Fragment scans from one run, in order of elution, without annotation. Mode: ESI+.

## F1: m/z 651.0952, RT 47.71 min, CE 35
```text
271.045 -> 100
519.148 -> 56
565.192 -> 6
433.059 -> 5
475.130 -> 2
```

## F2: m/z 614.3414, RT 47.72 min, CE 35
```text
596.404 -> 100
578.254 -> 76
305.949 -> 51
570.544 -> 35
333.698 -> 34
483.259 -> 25
528.337 -> 14
408.485 -> 10
```

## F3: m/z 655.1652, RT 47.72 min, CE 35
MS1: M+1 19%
```text
272.077 -> 100
522.202 -> 91
271.067 -> 77
273.060 -> 69
274.064 -> 45
521.134 -> 44
520.154 -> 23
523.291 -> 17
568.077 -> 13
519.150 -> 8
```

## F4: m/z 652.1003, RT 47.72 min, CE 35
```text
271.099 -> 100
519.182 -> 59
272.085 -> 13
520.195 -> 12
565.223 -> 6
433.185 -> 5
475.149 -> 3
403.291 -> 2
```

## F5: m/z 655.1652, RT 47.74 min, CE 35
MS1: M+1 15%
```text
522.197 -> 100
272.078 -> 97
271.101 -> 74
273.077 -> 63
274.069 -> 36
521.149 -> 33
520.184 -> 28
523.280 -> 14
568.191 -> 10
519.141 -> 6
```

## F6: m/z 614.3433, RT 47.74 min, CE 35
```text
582.079 -> 100
335.384 -> 50
554.124 -> 43
585.220 -> 37
596.384 -> 35
333.292 -> 17
269.296 -> 16
```

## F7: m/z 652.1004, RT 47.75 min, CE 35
```text
271.094 -> 100
519.172 -> 59
272.084 -> 13
520.263 -> 11
565.180 -> 6
433.162 -> 4
475.250 -> 4
403.281 -> 3
```

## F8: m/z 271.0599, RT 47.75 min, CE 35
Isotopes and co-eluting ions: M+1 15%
```text
271.062 -> 100
153.065 -> 66
230.107 -> 41
153.975 -> 38
226.012 -> 32
254.157 -> 28
244.139 -> 17
204.099 -> 13
229.079 -> 11
119.100 -> 11
```

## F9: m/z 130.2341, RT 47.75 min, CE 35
```text
83.952 -> 100
88.978 -> 7
112.030 -> 7
74.030 -> 4
```

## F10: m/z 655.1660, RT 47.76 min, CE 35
```text
272.061 -> 100
522.204 -> 90
271.048 -> 79
273.099 -> 76
521.303 -> 51
274.028 -> 44
520.291 -> 21
523.145 -> 16
568.192 -> 14
519.243 -> 7
```

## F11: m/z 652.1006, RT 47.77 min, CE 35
```text
271.091 -> 100
519.164 -> 62
520.205 -> 13
272.085 -> 13
565.166 -> 6
433.122 -> 5
475.095 -> 4
```

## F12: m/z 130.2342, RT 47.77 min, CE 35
```text
83.917 -> 100
74.033 -> 6
89.046 -> 5
112.068 -> 5
113.061 -> 2
```

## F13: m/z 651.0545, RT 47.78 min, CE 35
```text
271.092 -> 100
519.149 -> 59
433.168 -> 6
565.169 -> 6
475.093 -> 4
```

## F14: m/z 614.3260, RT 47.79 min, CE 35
```text
486.428 -> 100
450.293 -> 59
377.408 -> 51
237.129 -> 37
380.964 -> 32
371.341 -> 22
```

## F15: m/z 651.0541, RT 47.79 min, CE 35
```text
271.051 -> 100
519.156 -> 56
433.201 -> 5
565.063 -> 4
475.186 -> 4
```

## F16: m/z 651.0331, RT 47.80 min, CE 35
```text
271.074 -> 100
519.123 -> 57
565.194 -> 6
433.117 -> 5
475.228 -> 3
```

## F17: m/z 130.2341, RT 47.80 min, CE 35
```text
83.948 -> 100
88.994 -> 6
112.097 -> 5
74.040 -> 4
```

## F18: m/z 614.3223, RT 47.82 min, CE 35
```text
552.540 -> 100
255.214 -> 82
542.946 -> 67
309.687 -> 62
335.678 -> 53
452.324 -> 47
314.211 -> 45
571.031 -> 27
```

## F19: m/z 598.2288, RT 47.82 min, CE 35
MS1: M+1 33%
```text
434.224 -> 100
416.242 -> 40
252.201 -> 27
270.247 -> 26
452.301 -> 11
455.189 -> 7
580.340 -> 3
351.216 -> 2
```

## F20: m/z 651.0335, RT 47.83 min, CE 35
```text
271.052 -> 100
519.142 -> 54
433.115 -> 6
565.228 -> 5
475.250 -> 4
403.201 -> 2
```

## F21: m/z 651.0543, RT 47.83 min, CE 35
```text
271.071 -> 100
519.133 -> 59
565.204 -> 6
433.093 -> 6
475.207 -> 3
```

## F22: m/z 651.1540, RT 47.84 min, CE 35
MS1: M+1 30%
```text
271.082 -> 100
519.140 -> 61
520.239 -> 17
272.046 -> 15
565.102 -> 6
433.147 -> 4
475.160 -> 3
```

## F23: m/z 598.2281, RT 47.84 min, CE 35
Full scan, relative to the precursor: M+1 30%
```text
434.241 -> 100
416.245 -> 40
270.178 -> 26
252.155 -> 24
452.354 -> 15
455.264 -> 5
288.251 -> 4
351.130 -> 2
210.135 -> 2
```

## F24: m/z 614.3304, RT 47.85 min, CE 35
```text
309.248 -> 100
289.045 -> 75
536.565 -> 67
223.209 -> 50
598.440 -> 13
```

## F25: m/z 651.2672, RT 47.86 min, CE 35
```text
271.061 -> 100
519.203 -> 61
433.037 -> 6
565.228 -> 5
475.283 -> 4
403.211 -> 2
```

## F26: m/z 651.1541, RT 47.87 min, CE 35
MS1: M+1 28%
```text
271.082 -> 100
519.166 -> 62
272.129 -> 15
520.155 -> 14
565.122 -> 7
433.070 -> 5
475.197 -> 3
```

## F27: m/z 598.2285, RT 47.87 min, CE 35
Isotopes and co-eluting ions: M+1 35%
```text
434.325 -> 100
416.217 -> 36
270.200 -> 21
252.194 -> 17
452.321 -> 13
455.179 -> 4
554.512 -> 2
```

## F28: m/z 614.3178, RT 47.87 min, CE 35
```text
467.679 -> 100
595.511 -> 83
481.466 -> 74
339.115 -> 49
506.502 -> 32
```

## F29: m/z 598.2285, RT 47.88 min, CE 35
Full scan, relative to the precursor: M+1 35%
```text
434.235 -> 100
416.248 -> 28
435.204 -> 21
270.202 -> 20
252.103 -> 16
452.298 -> 13
417.327 -> 6
453.308 -> 4
271.122 -> 3
455.103 -> 3
```

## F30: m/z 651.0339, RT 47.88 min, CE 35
```text
271.075 -> 100
519.182 -> 59
433.191 -> 6
565.110 -> 5
475.231 -> 4
403.283 -> 2
```

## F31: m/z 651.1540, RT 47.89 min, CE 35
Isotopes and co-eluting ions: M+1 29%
```text
271.087 -> 100
519.137 -> 62
520.264 -> 15
272.131 -> 12
565.132 -> 6
433.140 -> 5
475.242 -> 3
```

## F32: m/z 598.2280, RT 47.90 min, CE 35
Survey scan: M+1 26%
```text
434.233 -> 100
416.237 -> 30
435.238 -> 22
270.163 -> 19
252.150 -> 14
452.308 -> 14
417.245 -> 7
554.384 -> 3
455.200 -> 3
453.246 -> 3
```

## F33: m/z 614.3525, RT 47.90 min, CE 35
```text
542.239 -> 100
597.313 -> 74
362.375 -> 49
```

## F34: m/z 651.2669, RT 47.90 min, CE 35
```text
271.075 -> 100
519.160 -> 62
565.128 -> 6
433.140 -> 5
475.243 -> 4
403.111 -> 2
```

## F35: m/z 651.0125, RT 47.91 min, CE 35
```text
271.105 -> 100
519.172 -> 62
565.159 -> 6
433.119 -> 6
475.127 -> 4
403.221 -> 3
```

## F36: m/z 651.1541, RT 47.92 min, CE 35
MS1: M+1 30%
```text
271.176 -> 100
519.187 -> 53
565.197 -> 6
433.176 -> 5
475.200 -> 4
403.148 -> 2
```

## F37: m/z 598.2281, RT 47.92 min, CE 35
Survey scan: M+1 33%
```text
434.286 -> 100
416.238 -> 33
435.253 -> 23
270.139 -> 16
452.278 -> 15
252.107 -> 12
417.345 -> 8
554.402 -> 5
453.353 -> 3
271.104 -> 2
```

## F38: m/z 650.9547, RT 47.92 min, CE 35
```text
271.146 -> 100
519.145 -> 57
433.153 -> 6
565.280 -> 4
475.139 -> 4
403.116 -> 2
```

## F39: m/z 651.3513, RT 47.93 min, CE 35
```text
271.089 -> 100
519.142 -> 58
565.135 -> 5
433.205 -> 5
475.128 -> 3
```

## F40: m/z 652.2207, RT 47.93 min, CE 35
```text
271.064 -> 100
519.191 -> 62
520.136 -> 19
272.052 -> 19
565.119 -> 7
433.091 -> 4
475.142 -> 3
403.209 -> 3
434.042 -> 2
```

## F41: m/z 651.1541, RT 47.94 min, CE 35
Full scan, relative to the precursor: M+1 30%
```text
271.102 -> 100
519.153 -> 61
565.093 -> 6
433.120 -> 5
501.201 -> 2
```

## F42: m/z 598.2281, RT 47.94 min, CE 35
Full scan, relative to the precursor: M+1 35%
```text
435.255 -> 100
434.230 -> 42
417.307 -> 27
436.382 -> 14
453.337 -> 13
270.135 -> 11
416.273 -> 10
271.250 -> 10
252.141 -> 9
555.274 -> 6
```

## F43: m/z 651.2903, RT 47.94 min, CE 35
```text
271.118 -> 100
519.157 -> 66
433.157 -> 6
565.152 -> 5
475.215 -> 4
```

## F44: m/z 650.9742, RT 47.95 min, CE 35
```text
271.074 -> 100
519.161 -> 60
565.142 -> 7
433.173 -> 5
475.222 -> 3
403.321 -> 2
```

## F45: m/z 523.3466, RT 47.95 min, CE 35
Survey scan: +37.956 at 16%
```text
273.114 -> 100
271.246 -> 98
437.253 -> 75
272.254 -> 48
297.961 -> 37
476.837 -> 26
274.293 -> 22
275.231 -> 21
242.213 -> 21
345.097 -> 15
```

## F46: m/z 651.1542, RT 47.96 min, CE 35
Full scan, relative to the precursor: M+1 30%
```text
271.091 -> 100
519.144 -> 57
433.114 -> 6
565.175 -> 6
475.322 -> 3
403.205 -> 2
```

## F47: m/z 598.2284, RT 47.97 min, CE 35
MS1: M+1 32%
```text
435.227 -> 100
434.246 -> 43
417.216 -> 32
436.272 -> 20
453.270 -> 14
416.264 -> 12
252.083 -> 10
271.156 -> 9
270.211 -> 9
452.330 -> 6
```

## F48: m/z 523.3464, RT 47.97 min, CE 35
```text
273.049 -> 100
272.056 -> 75
505.201 -> 73
506.525 -> 64
437.242 -> 49
274.147 -> 44
275.081 -> 29
267.067 -> 28
477.224 -> 27
480.502 -> 27
```

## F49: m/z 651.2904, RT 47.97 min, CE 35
```text
271.067 -> 100
519.154 -> 65
565.185 -> 6
433.156 -> 5
475.137 -> 2
```

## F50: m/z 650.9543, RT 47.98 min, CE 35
```text
271.100 -> 100
519.255 -> 54
433.245 -> 5
565.176 -> 5
475.214 -> 3
```

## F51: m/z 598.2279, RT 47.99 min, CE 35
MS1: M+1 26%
```text
435.288 -> 100
434.362 -> 49
417.266 -> 29
436.309 -> 16
453.269 -> 14
416.265 -> 13
270.161 -> 10
271.168 -> 9
252.101 -> 8
555.304 -> 6
```

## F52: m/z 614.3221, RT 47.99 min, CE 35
```text
367.983 -> 100
538.771 -> 86
499.304 -> 79
421.360 -> 77
597.526 -> 75
408.478 -> 75
227.283 -> 72
449.426 -> 57
283.186 -> 55
340.134 -> 49
```

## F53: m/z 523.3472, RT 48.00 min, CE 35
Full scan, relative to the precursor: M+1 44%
```text
272.111 -> 100
273.073 -> 96
270.998 -> 77
275.054 -> 48
437.423 -> 32
433.448 -> 32
495.477 -> 30
505.385 -> 24
297.316 -> 22
341.240 -> 20
```

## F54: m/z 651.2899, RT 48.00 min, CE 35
```text
271.067 -> 100
519.177 -> 62
565.155 -> 6
433.157 -> 6
475.195 -> 3
```

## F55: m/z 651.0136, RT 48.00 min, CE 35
```text
271.076 -> 100
519.161 -> 63
433.141 -> 6
565.225 -> 5
475.110 -> 4
403.299 -> 2
```

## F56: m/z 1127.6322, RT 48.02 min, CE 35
```text
1083.081 -> 100
1068.221 -> 82
895.517 -> 57
1067.138 -> 50
865.642 -> 42
1048.527 -> 27
524.613 -> 27
342.259 -> 26
1108.672 -> 26
986.075 -> 24
```

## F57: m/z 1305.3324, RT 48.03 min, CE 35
```text
1217.343 -> 100
1047.217 -> 64
895.084 -> 30
1053.115 -> 30
935.105 -> 27
578.659 -> 12
878.387 -> 8
```

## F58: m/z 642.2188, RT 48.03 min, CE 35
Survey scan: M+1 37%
```text
598.260 -> 100
434.246 -> 24
478.287 -> 18
335.377 -> 13
460.167 -> 11
296.208 -> 11
252.153 -> 5
314.153 -> 5
624.496 -> 3
609.514 -> 3
```

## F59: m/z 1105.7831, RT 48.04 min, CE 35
```text
624.097 -> 100
1021.995 -> 69
1061.484 -> 65
679.511 -> 63
1076.872 -> 46
581.309 -> 43
643.416 -> 40
826.153 -> 35
972.338 -> 34
953.078 -> 30
```

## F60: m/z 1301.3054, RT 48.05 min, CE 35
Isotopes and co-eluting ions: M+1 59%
```text
1185.876 -> 100
```

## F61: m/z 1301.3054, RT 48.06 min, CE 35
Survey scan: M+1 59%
```text
1147.853 -> 100
1170.497 -> 100
899.510 -> 65
```

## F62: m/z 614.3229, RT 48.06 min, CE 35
```text
309.887 -> 100
595.393 -> 98
596.324 -> 91
516.406 -> 87
341.149 -> 68
581.209 -> 58
438.193 -> 58
452.061 -> 56
411.224 -> 54
434.414 -> 51
```

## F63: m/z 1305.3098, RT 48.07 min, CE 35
```text
962.203 -> 100
1246.130 -> 17
```

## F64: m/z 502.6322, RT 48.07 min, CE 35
```text
271.028 -> 100
272.220 -> 99
484.360 -> 90
340.256 -> 33
458.279 -> 32
338.211 -> 21
485.248 -> 13
440.347 -> 13
337.183 -> 12
456.283 -> 11
```

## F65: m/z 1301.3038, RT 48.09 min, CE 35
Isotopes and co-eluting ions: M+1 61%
```text
1193.481 -> 100
1242.025 -> 75
```

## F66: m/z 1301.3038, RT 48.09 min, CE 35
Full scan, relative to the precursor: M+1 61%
```text
1143.945 -> 100
1251.585 -> 26
1283.740 -> 9
```

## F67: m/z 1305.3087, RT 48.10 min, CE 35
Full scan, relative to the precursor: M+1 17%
```text
1206.655 -> 100
1262.451 -> 78
1283.202 -> 66
1286.396 -> 62
1268.552 -> 58
827.677 -> 37
509.181 -> 34
1024.319 -> 29
```

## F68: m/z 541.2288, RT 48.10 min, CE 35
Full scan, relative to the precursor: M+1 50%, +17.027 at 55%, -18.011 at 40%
```text
523.325 -> 100
513.609 -> 62
483.430 -> 51
377.260 -> 47
512.371 -> 42
401.458 -> 17
373.357 -> 14
```

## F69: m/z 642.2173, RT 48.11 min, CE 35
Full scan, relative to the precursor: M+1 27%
```text
598.138 -> 100
478.284 -> 42
296.154 -> 37
460.183 -> 28
433.947 -> 12
254.910 -> 11
623.638 -> 8
234.171 -> 7
596.321 -> 6
373.443 -> 5
```

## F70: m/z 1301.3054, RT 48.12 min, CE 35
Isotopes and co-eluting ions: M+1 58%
```text
1171.742 -> 100
694.587 -> 97
736.976 -> 75
385.332 -> 41
875.790 -> 27
```

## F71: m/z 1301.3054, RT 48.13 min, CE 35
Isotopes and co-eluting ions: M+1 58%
```text
1244.044 -> 100
1152.316 -> 31
```

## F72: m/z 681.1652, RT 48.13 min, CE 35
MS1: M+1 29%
```text
301.064 -> 100
549.156 -> 46
286.146 -> 10
595.211 -> 7
463.216 -> 5
505.265 -> 4
258.067 -> 2
```

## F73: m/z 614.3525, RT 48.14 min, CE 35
```text
450.415 -> 100
596.272 -> 83
597.404 -> 49
307.373 -> 38
403.318 -> 24
555.352 -> 22
492.527 -> 21
448.335 -> 21
288.285 -> 19
305.348 -> 19
```

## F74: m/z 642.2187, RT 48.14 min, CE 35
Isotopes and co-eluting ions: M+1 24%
```text
478.341 -> 100
598.277 -> 58
296.121 -> 56
460.356 -> 44
314.112 -> 32
496.371 -> 29
335.417 -> 10
612.290 -> 7
332.397 -> 7
309.301 -> 7
```

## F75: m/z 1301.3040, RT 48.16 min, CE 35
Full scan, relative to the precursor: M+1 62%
```text
1242.934 -> 100
653.252 -> 51
968.116 -> 38
1076.310 -> 24
893.722 -> 22
999.386 -> 19
1202.603 -> 10
```

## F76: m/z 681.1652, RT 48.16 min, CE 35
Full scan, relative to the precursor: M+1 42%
```text
301.146 -> 100
549.174 -> 45
286.150 -> 9
595.184 -> 7
463.108 -> 7
505.104 -> 3
258.085 -> 3
```

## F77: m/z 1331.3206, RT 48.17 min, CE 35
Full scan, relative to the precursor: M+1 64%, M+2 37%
```text
902.860 -> 100
525.301 -> 83
1110.955 -> 64
603.103 -> 38
```

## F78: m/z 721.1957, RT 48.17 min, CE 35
```text
702.297 -> 100
271.245 -> 76
703.144 -> 59
545.655 -> 42
549.716 -> 40
298.741 -> 33
612.528 -> 30
481.322 -> 28
460.529 -> 26
465.760 -> 25
```

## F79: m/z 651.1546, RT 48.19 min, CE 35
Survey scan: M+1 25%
```text
271.062 -> 100
272.068 -> 94
520.148 -> 91
519.290 -> 29
521.230 -> 21
273.126 -> 13
565.924 -> 11
434.131 -> 8
476.184 -> 5
433.141 -> 3
```

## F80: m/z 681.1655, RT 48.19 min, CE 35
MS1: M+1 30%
```text
301.083 -> 100
549.227 -> 49
286.150 -> 9
595.235 -> 7
463.183 -> 5
505.127 -> 4
258.125 -> 3
```

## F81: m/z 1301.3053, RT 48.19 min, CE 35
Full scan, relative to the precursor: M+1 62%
```text
1196.231 -> 100
1284.548 -> 27
1073.235 -> 22
645.355 -> 15
1140.530 -> 15
700.131 -> 14
1154.921 -> 9
525.582 -> 8
1282.667 -> 5
```

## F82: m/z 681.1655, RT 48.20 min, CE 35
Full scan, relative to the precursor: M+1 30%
```text
301.108 -> 100
549.193 -> 47
302.118 -> 21
550.176 -> 14
286.138 -> 9
595.183 -> 8
463.126 -> 4
505.182 -> 4
596.146 -> 3
258.074 -> 3
```

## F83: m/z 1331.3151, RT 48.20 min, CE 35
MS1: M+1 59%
```text
1060.481 -> 100
```

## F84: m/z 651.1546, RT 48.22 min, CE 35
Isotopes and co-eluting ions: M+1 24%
```text
271.106 -> 100
520.168 -> 93
272.064 -> 93
519.164 -> 25
521.153 -> 21
273.074 -> 11
566.141 -> 10
434.209 -> 7
476.239 -> 5
433.161 -> 3
```

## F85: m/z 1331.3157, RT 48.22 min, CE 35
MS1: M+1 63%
```text
1049.755 -> 100
1258.536 -> 36
```

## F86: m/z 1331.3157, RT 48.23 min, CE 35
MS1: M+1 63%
```text
1148.626 -> 100
1057.892 -> 95
1313.460 -> 82
1198.232 -> 55
1115.722 -> 50
960.384 -> 41
818.362 -> 35
721.789 -> 26
1202.592 -> 20
526.430 -> 15
```

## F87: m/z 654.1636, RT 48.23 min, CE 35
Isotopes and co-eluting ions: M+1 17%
```text
271.094 -> 100
521.148 -> 93
272.105 -> 81
273.084 -> 59
520.250 -> 38
519.281 -> 19
522.175 -> 17
567.158 -> 10
274.135 -> 9
435.162 -> 5
```

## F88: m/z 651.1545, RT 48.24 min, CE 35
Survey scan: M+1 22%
```text
271.073 -> 100
520.181 -> 98
272.086 -> 90
519.183 -> 23
521.282 -> 18
566.022 -> 12
273.117 -> 12
434.075 -> 7
476.212 -> 4
567.108 -> 3
```

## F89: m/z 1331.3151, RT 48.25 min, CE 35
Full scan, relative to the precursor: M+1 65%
```text
1287.672 -> 100
1104.765 -> 56
813.233 -> 34
604.006 -> 32
1083.588 -> 29
```

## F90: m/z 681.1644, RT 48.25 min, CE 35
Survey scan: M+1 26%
```text
301.108 -> 100
302.133 -> 91
550.217 -> 58
549.310 -> 22
303.186 -> 21
551.200 -> 21
596.193 -> 10
287.208 -> 9
286.100 -> 9
464.118 -> 6
```

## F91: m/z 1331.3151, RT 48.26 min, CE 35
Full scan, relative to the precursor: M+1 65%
```text
1113.492 -> 100
808.740 -> 72
1314.373 -> 68
1052.281 -> 63
1315.425 -> 41
636.496 -> 34
1245.917 -> 21
1050.344 -> 13
```

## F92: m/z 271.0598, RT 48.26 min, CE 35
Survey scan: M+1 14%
```text
153.030 -> 100
229.120 -> 35
225.076 -> 34
253.213 -> 23
145.074 -> 15
118.997 -> 15
211.165 -> 14
162.910 -> 10
203.037 -> 9
243.128 -> 9
```

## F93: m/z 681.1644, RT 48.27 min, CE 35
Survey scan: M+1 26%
```text
301.172 -> 100
302.124 -> 92
550.195 -> 66
549.363 -> 24
551.174 -> 20
303.147 -> 17
286.115 -> 9
596.177 -> 9
287.129 -> 8
506.189 -> 6
```

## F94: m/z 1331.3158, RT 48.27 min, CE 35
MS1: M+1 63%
```text
563.060 -> 100
638.747 -> 61
993.830 -> 47
934.033 -> 41
963.110 -> 28
```

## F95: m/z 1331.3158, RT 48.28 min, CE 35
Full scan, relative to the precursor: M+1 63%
```text
1312.941 -> 100
1086.603 -> 52
```

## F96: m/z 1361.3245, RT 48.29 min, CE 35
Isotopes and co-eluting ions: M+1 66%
```text
1184.504 -> 100
```

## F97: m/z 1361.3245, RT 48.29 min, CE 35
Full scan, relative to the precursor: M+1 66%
```text
393.419 -> 100
1049.850 -> 38
```

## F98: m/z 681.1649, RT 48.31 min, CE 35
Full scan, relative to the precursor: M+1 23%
```text
301.146 -> 100
302.155 -> 93
550.202 -> 64
549.369 -> 23
551.288 -> 21
303.135 -> 18
286.127 -> 12
596.150 -> 11
287.186 -> 7
464.190 -> 6
```

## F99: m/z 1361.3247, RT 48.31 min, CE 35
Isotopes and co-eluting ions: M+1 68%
```text
1300.979 -> 100
```

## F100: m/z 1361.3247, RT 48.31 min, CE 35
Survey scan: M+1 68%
```text
1344.058 -> 100
1200.237 -> 24
```

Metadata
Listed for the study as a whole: Petroselinum crispum, blank sample
MS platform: LTQ-FT (Thermo Fisher Scientific)
Sample: treatment: cultivation shelf grown; tissue: shoot; organism: Petroselinum crispum; cultivar: Paramount
Study: LC-MS analysis of parsley
